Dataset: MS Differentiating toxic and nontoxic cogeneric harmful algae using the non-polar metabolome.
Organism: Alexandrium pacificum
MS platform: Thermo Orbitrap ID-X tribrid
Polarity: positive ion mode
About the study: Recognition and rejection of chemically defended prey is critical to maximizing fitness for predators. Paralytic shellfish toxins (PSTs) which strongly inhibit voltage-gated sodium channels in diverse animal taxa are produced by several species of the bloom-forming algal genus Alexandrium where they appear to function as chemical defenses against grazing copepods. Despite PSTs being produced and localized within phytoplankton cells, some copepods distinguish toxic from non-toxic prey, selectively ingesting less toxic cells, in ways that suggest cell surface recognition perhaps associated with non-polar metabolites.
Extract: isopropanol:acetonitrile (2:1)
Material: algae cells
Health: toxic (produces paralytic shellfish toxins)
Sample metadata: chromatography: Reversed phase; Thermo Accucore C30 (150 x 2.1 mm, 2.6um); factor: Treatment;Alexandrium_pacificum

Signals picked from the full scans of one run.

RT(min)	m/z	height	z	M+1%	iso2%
4.30	924.692	1.0e6	1	55	-
4.30	778.560	7.8e5	1	36	-
4.30	975.638	6.1e5	-	-	-
4.31	970.683	3.7e6	1	58	22
4.31	768.635	2.8e6	1	43	18
4.31	1352.041	9.4e5	1	125	39
4.31	827.600	8.6e5	1	36	-
4.33	694.505	1.1e6	-	-	-
4.34	602.514	7.0e5	1	45	-
4.35	668.619	1.6e6	1	42	-
4.35	633.524	1.2e6	1	45	-
4.35	1397.987	6.8e5	1	88	49
4.35	492.405	5.4e5	1	39	-
4.36	828.635	2.1e6	1	74	18
4.36	675.571	1.7e6	1	47	-
4.36	689.586	1.0e6	-	-	-
4.36	652.571	8.8e5	-	-	-
4.36	778.619	5.2e5	1	49	-
4.37	588.466	4.1e6	1	32	-
4.38	706.541	3.4e6	1	46	12
4.38	718.541	1.3e6	1	52	-
4.38	534.452	1.2e6	1	35	-
4.38	1402.056	1.2e6	1	102	52
4.38	604.530	7.9e5	1	36	-
4.38	815.638	7.1e5	-	-	-
4.38	720.599	5.6e5	1	51	-
4.38	744.556	5.4e5	-	-	-
4.38	773.591	5.2e5	-	-	-
4.39	695.503	2.5e6	1	48	13
4.39	173.449	8.2e5	-	-	-
4.39	698.539	8.1e5	-	-	-
4.39	756.557	5.9e5	-	-	-
4.39	745.558	5.3e5	-	-	-
4.39	1448.003	3.9e6	1	107	63
4.39	579.510	1.2e6	1	31	-
4.39	803.483	7.0e5	-	-	-
4.39	311.237	5.8e5	-	-	-
4.39	708.520	5.6e5	-	-	-
4.39	724.960	5.2e5	-	-	-
4.40	1443.047	2.8e6	1	85	37
4.40	677.583	1.7e6	1	43	-
4.40	715.566	1.5e6	1	63	-
4.40	800.619	1.4e6	1	30	-
4.40	545.456	1.4e6	-	-	-
4.40	762.573	9.7e5	1	41	-
4.40	814.635	9.3e5	-	-	-
4.40	774.548	8.0e5	-	-	-
4.40	642.509	7.6e5	1	59	-
4.40	786.603	5.9e5	1	57	-
4.41	894.682	3.2e6	1	80	24
4.41	674.536	1.4e6	1	40	-
4.41	509.504	6.5e5	-	-	-
4.41	702.567	5.5e5	-	-	-
4.41	699.543	5.3e5	-	-	-
4.42	563.467	2.9e6	1	41	11
4.42	751.470	1.9e6	1	58	-
4.42	608.525	1.5e6	-	-	-
4.42	677.619	1.1e6	1	28	-
4.42	701.586	1.1e6	-	-	-
4.42	592.650	1.0e6	1	46	-
4.43	614.481	3.6e6	1	49	-
4.43	1002.739	2.3e6	1	71	24
4.43	1297.956	2.0e6	1	97	59
4.43	1016.755	1.9e6	1	59	29
4.43	1325.003	1.3e6	1	92	54
4.43	1303.021	1.1e6	1	115	51
4.43	691.635	6.2e5	-	-	-
4.44	761.677	4.5e6	1	50	12
4.44	605.525	2.8e6	1	45	12
4.44	733.645	1.6e6	1	50	-
4.44	960.693	9.7e5	1	72	25
4.44	635.572	7.4e5	-	-	-
4.44	546.460	6.9e5	-	-	-
4.44	659.540	5.9e5	-	-	-
4.44	664.588	5.1e5	-	-	-
4.45	577.519	7.1e5	-	-	-
4.45	609.528	5.7e5	-	-	-
4.46	1180.022	1.5e6	1	65	28
4.46	594.509	1.0e6	1	36	-
4.46	1072.699	7.3e5	1	57	-
4.46	650.583	6.0e5	1	47	-
4.47	766.560	4.4e6	1	40	9
4.47	1147.909	3.2e6	1	82	28
4.47	369.352	1.4e6	1	31	-
4.47	1174.956	1.2e6	1	96	35
4.47	562.483	1.1e6	-	-	-
4.47	627.507	9.4e5	1	54	26
4.47	566.478	9.0e5	1	36	-
4.47	601.423	6.4e5	1	35	-
4.47	540.535	5.8e5	-	-	-
4.48	603.535	1.3e6	1	41	-
4.48	771.573	1.2e6	1	51	14
4.48	679.562	9.6e5	1	42	-
4.48	626.536	9.3e5	1	41	-
4.48	701.544	7.0e5	1	42	-
4.48	693.578	6.7e5	1	33	-
4.48	894.625	6.0e5	1	48	-
4.48	691.562	5.8e5	1	53	-
4.48	1202.003	5.2e5	1	69	-
4.48	749.533	5.1e5	1	41	-
4.49	661.480	4.2e6	1	46	7
4.49	825.549	3.4e6	1	58	11
4.49	289.216	2.0e6	-	-	-
4.49	846.609	1.8e6	1	49	21
4.49	611.465	1.3e6	1	34	-
4.49	775.549	1.3e6	1	34	-
4.49	797.531	1.2e6	1	50	-
4.49	912.635	1.2e6	1	57	23
4.49	705.578	9.8e5	1	57	-
4.49	851.565	9.8e5	-	-	-
4.49	685.481	8.3e5	1	57	-
4.49	842.651	7.0e5	-	-	-
4.49	1171.909	6.8e5	1	78	-
4.49	898.619	6.7e5	1	69	-
4.49	275.201	5.5e5	-	-	-
4.49	727.560	5.5e5	-	-	-
4.49	596.525	5.2e5	1	23	-
4.49	922.677	5.1e5	1	77	-
4.50	606.509	2.4e6	1	38	8
4.50	592.494	1.6e6	1	35	-
4.50	896.640	1.2e6	1	67	-
4.50	1197.924	1.2e6	1	66	24
4.50	694.541	1.1e6	1	59	-
4.50	597.449	8.1e5	-	-	-
4.50	662.535	6.4e5	-	-	-
4.50	639.498	6.4e5	-	-	-
4.50	673.480	6.3e5	-	-	-
4.50	801.607	2.0e6	1	32	-
4.50	1224.972	1.3e6	1	73	-
4.50	1273.955	7.0e5	1	77	-
4.50	616.494	6.2e5	-	-	-
4.50	1098.715	5.6e5	1	64	-
4.50	684.556	5.4e5	-	-	-
4.51	668.525	2.4e6	1	54	16
4.52	1221.924	2.9e6	1	83	37
4.52	640.530	1.0e6	1	64	-
4.52	652.442	9.2e5	-	-	-
4.53	587.467	1.1e6	-	-	-
4.53	1216.969	6.8e5	1	71	-
4.53	293.226	5.8e5	-	-	-
4.53	687.496	5.4e5	-	-	-
4.54	750.585	2.9e6	1	44	17
4.54	569.456	1.4e6	1	31	-
4.54	313.274	1.1e6	1	29	-
4.54	173.448	8.4e5	-	-	-
4.54	725.518	7.0e5	1	46	-
4.54	1060.802	5.5e5	1	49	-
4.55	720.562	3.5e6	1	55	9
4.55	651.439	2.2e6	-	-	-
4.55	850.617	1.9e6	1	67	23
4.55	632.544	1.7e6	1	26	-
4.55	1242.985	1.6e6	1	75	33
4.55	1363.060	1.1e6	1	74	72
4.55	653.523	6.1e5	-	-	-
4.56	631.540	2.5e6	-	-	-
4.56	311.237	1.2e6	-	-	-
4.56	848.588	8.3e5	1	44	-
4.56	1072.307	6.6e5	1	72	-
4.56	618.509	5.2e5	1	57	-
4.57	703.452	6.0e5	-	-	-
4.58	424.451	3.1e6	1	20	-
4.58	756.598	1.1e6	1	38	-
4.58	972.692	7.9e5	1	52	-
4.58	674.516	7.5e5	1	42	-
4.58	782.650	6.4e5	-	-	-
4.60	339.289	7.6e5	-	-	-
4.60	714.603	5.4e5	-	-	-
4.61	751.533	4.6e6	1	56	12
4.61	610.184	2.9e6	1	34	27
4.61	706.541	6.9e5	1	37	-
4.61	774.609	6.2e5	1	49	-
4.61	781.638	5.2e5	-	-	-
4.61	717.651	1.0e6	1	51	15
4.61	1273.955	6.6e5	1	90	41
4.62	754.619	4.4e6	1	49	12
4.62	661.480	2.7e6	1	46	11
4.63	1129.685	2.7e6	1	66	28
4.63	684.556	1.6e6	1	39	12
4.63	780.635	9.5e5	-	-	-
4.63	800.661	7.1e5	1	41	-
4.63	709.573	6.3e5	-	-	-
4.63	830.593	5.5e5	1	47	-
4.65	756.556	4.6e6	1	55	15
4.65	478.389	1.5e6	-	-	-
4.65	784.588	9.6e5	1	56	15
4.66	806.614	1.8e6	1	48	12
4.66	761.512	7.8e5	1	61	23
4.66	759.567	7.5e5	1	50	-
4.66	942.682	5.2e5	1	65	-
4.67	436.342	1.2e6	-	-	-
4.67	914.651	7.1e5	1	77	-
4.67	660.556	6.9e5	1	53	-
4.67	492.405	6.0e5	-	-	-
4.68	637.480	1.1e6	1	47	-
4.68	934.677	1.0e6	1	71	-
4.68	1004.755	1.0e6	1	78	28
4.68	962.708	5.9e5	1	64	18
4.68	1018.771	5.8e5	1	88	26
4.69	1028.755	1.4e6	1	73	33
4.69	1042.771	1.0e6	1	69	30
4.69	986.708	8.8e5	1	69	29
4.69	450.467	8.2e5	1	44	-
4.69	958.734	7.4e5	1	56	21
4.71	550.629	2.4e6	1	40	9
4.71	958.677	1.9e6	1	60	21
4.71	707.703	5.8e5	1	48	-
4.71	649.588	5.4e5	1	45	-
4.72	586.519	4.1e6	1	37	8
4.72	626.512	2.0e6	1	47	7
4.72	749.677	1.9e6	1	55	14
4.72	413.266	7.7e5	1	23	-
4.72	949.605	6.4e5	1	51	19
4.73	1047.877	4.0e6	1	74	30
4.73	530.478	1.3e6	1	31	-
4.73	495.441	7.7e5	1	36	-
4.73	603.421	5.2e5	1	27	-
4.73	1054.653	2.8e6	1	80	26
4.74	749.677	1.8e6	1	56	-
4.74	602.481	1.8e6	1	44	-
4.74	542.589	1.1e6	-	-	-
4.74	987.904	7.2e5	1	72	19
4.74	556.605	7.0e5	-	-	-
4.74	624.463	5.9e5	1	28	-
4.75	780.575	2.7e6	1	48	11
4.75	475.460	1.3e6	1	36	-
4.75	689.586	1.1e6	1	44	-
4.75	647.539	8.2e5	1	38	-
4.75	703.602	6.5e5	1	41	-
4.76	775.693	3.0e6	1	52	17
4.76	1123.909	9.9e5	1	87	25
4.77	844.758	1.2e6	1	29	-
4.77	1139.966	5.9e5	1	82	36
4.78	498.536	2.6e6	1	36	5
4.78	693.507	1.0e6	1	43	14
4.78	993.053	9.0e5	1	65	22
4.78	593.525	5.8e5	1	38	-
4.79	1117.985	2.8e6	1	59	30
4.79	1041.954	2.2e6	1	73	33
4.79	1199.940	2.0e6	1	85	40
4.79	665.514	1.6e6	1	54	17
4.79	526.567	1.4e6	1	45	-
4.79	772.594	1.2e6	1	49	-
4.79	497.515	1.1e6	1	30	-
4.79	1063.936	9.1e5	1	80	22
4.79	703.470	8.4e5	1	54	-
4.79	709.552	7.4e5	1	44	-
4.79	716.583	7.3e5	1	55	-
4.79	647.504	6.9e5	1	41	-
4.80	806.591	4.6e6	1	45	11
4.80	688.551	3.7e6	1	47	14
4.80	589.483	2.6e6	1	42	6
4.80	634.541	1.8e6	1	40	11
4.80	843.755	1.8e6	-	-	-
4.80	571.472	1.6e6	1	29	-
4.80	618.509	1.1e6	1	57	-
4.80	337.274	9.5e5	1	23	-
4.80	313.274	8.0e5	1	24	-
4.80	898.656	6.6e5	1	69	-
4.80	1352.003	5.9e5	1	94	54
4.80	617.551	5.4e5	1	46	-
4.81	1275.972	1.6e6	1	125	50
4.81	721.646	1.0e6	1	51	19
4.81	914.651	6.8e5	-	-	-
4.82	931.964	5.2e5	1	57	-
4.83	566.598	1.9e6	1	42	11
4.83	1268.956	1.6e6	1	92	39
4.83	840.587	7.0e5	1	61	19
4.83	619.541	6.2e5	1	41	-
4.83	1778.371	5.3e5	1	132	-
4.84	1225.956	1.3e6	1	94	30
4.84	580.614	1.3e6	1	41	-
4.84	1344.987	1.2e6	1	105	60
4.84	1301.987	6.2e5	1	78	49
4.84	1141.940	1.6e6	1	96	31
4.84	660.556	1.5e6	1	50	-
4.84	1102.849	9.4e5	1	62	31
4.84	1273.911	8.1e5	1	100	50
4.84	173.448	6.6e5	-	-	-
4.84	641.523	5.3e5	1	54	-
4.84	791.549	5.1e5	1	71	-
4.85	707.492	2.6e6	-	-	-
4.85	1294.972	2.2e6	1	117	54
4.85	615.498	1.7e6	1	36	-
4.85	1251.972	1.4e6	1	69	27
4.85	721.507	9.7e5	1	39	11
4.85	792.606	8.0e5	1	46	-
4.86	685.436	3.0e6	1	42	-
4.86	722.527	1.0e6	1	73	-
4.86	1347.882	8.9e5	1	61	25
4.86	1398.990	8.2e5	1	89	49
4.86	702.567	6.3e5	-	-	-
4.87	1299.927	1.6e6	1	80	40
4.87	813.585	8.7e5	1	76	-
4.89	808.630	3.0e6	1	55	14
4.89	934.677	7.9e5	1	57	-
4.89	992.697	5.3e5	1	60	-
4.89	1018.771	5.3e5	1	63	-
4.90	763.527	1.3e6	1	64	-
4.90	786.603	1.0e6	1	60	16
4.90	1004.755	5.7e5	1	82	-
4.92	969.622	5.1e5	-	-	-
4.93	732.557	2.4e6	1	56	15
4.93	1030.771	1.2e6	1	63	27
4.93	561.471	1.1e6	1	21	-
4.94	565.423	1.7e6	1	32	-
4.94	960.692	1.1e6	1	65	22
4.94	1044.786	9.3e5	1	58	36
4.94	1069.790	7.2e5	-	-	-
4.94	988.724	6.0e5	1	67	16
4.94	737.512	5.5e5	-	-	-
4.94	749.677	5.4e5	1	45	-
4.95	964.666	1.0e6	1	67	23
4.95	588.520	8.7e5	1	47	-
4.95	593.475	7.1e5	1	43	-
4.95	731.666	7.0e5	1	39	-
4.96	1054.771	1.6e6	1	66	23
4.96	1068.786	9.8e5	-	-	-
4.96	1151.940	8.3e5	1	71	32
4.96	1012.724	7.2e5	1	66	30
4.96	778.559	6.7e5	1	49	-
4.97	587.465	3.0e6	1	40	7
4.97	644.525	1.7e6	1	44	10
4.97	984.692	1.5e6	1	77	24
4.97	436.342	1.4e6	-	-	-
4.97	547.472	8.1e5	1	28	-
4.99	479.493	2.6e6	1	33	6
4.99	580.614	9.7e5	1	41	-
4.99	670.541	9.2e5	1	46	12
5.00	747.661	1.9e6	1	53	17
5.00	566.598	1.6e6	1	41	10
5.00	804.575	1.4e6	1	47	-
5.00	492.405	8.6e5	-	-	-
5.00	786.646	8.0e5	1	53	13
5.01	661.480	4.2e6	1	52	11
5.01	806.591	3.2e6	1	49	11
5.02	710.572	2.4e6	1	48	16
5.02	684.556	2.2e6	1	46	12
5.04	800.604	5.9e5	-	-	-
5.06	733.560	1.1e6	1	29	-
5.07	944.719	6.8e5	1	64	23
5.08	660.556	2.9e6	1	44	-
5.08	560.467	2.9e6	1	36	8
5.08	692.619	2.4e6	1	43	10
5.08	630.546	2.2e6	1	51	-
5.08	1251.971	2.1e6	1	81	35
5.08	287.201	1.9e6	1	22	-
5.08	706.635	1.6e6	1	53	12
5.08	615.498	1.5e6	-	-	-
5.08	622.541	1.2e6	1	40	-
5.08	650.572	1.0e6	1	43	11
5.08	644.561	1.0e6	1	44	17
5.09	588.499	3.7e6	1	42	7
5.09	313.274	7.8e5	1	20	-
5.09	597.488	7.4e5	1	49	-
5.09	705.468	5.6e5	1	44	-
5.10	971.637	6.4e5	-	-	-
5.10	774.601	5.9e5	1	62	19
5.11	696.650	9.6e5	1	51	12
5.11	1024.724	5.9e5	1	76	33
5.12	478.389	1.6e6	-	-	-
5.13	566.514	6.0e5	-	-	-
5.14	936.692	1.6e6	1	68	22
5.14	964.724	1.1e6	1	73	-
5.14	686.572	6.7e5	1	56	-
5.15	735.661	2.7e6	1	48	12
5.15	1006.771	2.2e6	1	67	19
5.15	663.496	1.8e6	1	47	10
5.15	1020.786	1.4e6	1	71	28
5.15	800.617	6.5e5	1	52	-
5.16	684.203	3.2e6	1	45	34
5.17	606.546	1.3e6	1	44	-
5.17	620.682	6.1e5	1	46	-
5.18	703.602	4.0e6	1	41	9
5.18	616.497	3.6e6	1	38	10
5.18	717.618	2.2e6	1	42	9
5.18	661.555	1.9e6	1	41	10
5.18	960.692	5.2e5	1	63	21
5.18	946.655	5.1e5	-	-	-
5.18	784.588	4.4e6	1	55	14
5.18	761.677	3.8e6	1	54	-
5.18	583.470	7.3e5	-	-	-
5.18	1030.770	6.2e5	1	66	-
5.19	693.578	1.3e6	1	46	14
5.19	789.543	1.2e6	1	51	17
5.19	812.619	7.2e5	1	67	-
5.19	729.618	7.0e5	1	62	-
5.20	743.633	6.6e5	1	51	-
5.20	994.713	6.3e5	-	-	-
5.20	587.465	5.6e5	1	36	-
5.21	642.513	9.9e5	-	-	-
5.21	652.599	9.0e5	1	50	-
5.21	582.509	7.2e5	1	39	-
5.21	882.624	6.3e5	1	60	-
5.21	954.739	5.2e5	1	48	-
5.22	1070.802	2.2e6	1	79	30
5.22	1014.739	2.1e6	1	65	25
5.22	741.575	2.1e6	1	42	11
5.22	629.523	1.6e6	1	42	8
5.22	694.646	7.3e5	1	58	-
5.22	991.663	7.1e5	1	85	22
